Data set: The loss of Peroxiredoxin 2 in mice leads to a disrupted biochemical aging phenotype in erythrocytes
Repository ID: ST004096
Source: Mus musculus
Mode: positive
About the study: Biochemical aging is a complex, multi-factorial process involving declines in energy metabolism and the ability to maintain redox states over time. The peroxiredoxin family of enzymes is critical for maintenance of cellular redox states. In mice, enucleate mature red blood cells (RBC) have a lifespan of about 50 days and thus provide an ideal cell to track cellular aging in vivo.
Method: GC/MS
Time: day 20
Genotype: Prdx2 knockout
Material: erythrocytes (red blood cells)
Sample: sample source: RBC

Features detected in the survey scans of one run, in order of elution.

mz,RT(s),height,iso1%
143.1,607,9.7e4,-
59.0,607,7.5e4,-
175.1,607,6.9e4,-
191.0,607,8.9e4,-
96.2,607,6.7e4,-
72.4,609,6.7e4,-
146.7,609,1.1e5,-
206.4,610,1.5e5,-
157.2,610,1.2e5,-
142.2,610,8.2e4,-
256.3,610,7.0e4,-
283.0,610,6.2e4,-
74.6,613,1.3e5,-
146.4,614,9.0e4,-
281.1,615,1.2e5,22
191.3,615,6.4e4,-
191.0,615,8.3e4,-
209.1,617,1.1e5,-
281.1,617,1.2e5,-
221.2,617,1.1e5,-
282.2,617,5.9e4,31
206.2,618,1.1e5,-
146.6,619,1.2e5,-
96.2,619,6.9e4,-
191.1,619,1.0e5,-
148.1,619,7.4e4,-
145.3,619,6.9e4,-
129.2,619,6.9e4,-
218.1,619,6.6e4,-
75.1,620,2.1e5,-
285.3,620,1.7e5,-
117.0,620,1.6e5,-
217.3,620,1.0e5,-
74.1,620,8.4e4,-
131.2,620,7.7e4,-
133.0,620,6.4e4,-
132.1,620,7.7e4,-
192.2,620,5.8e4,-
100.2,621,5.8e4,-
208.1,623,1.6e5,-
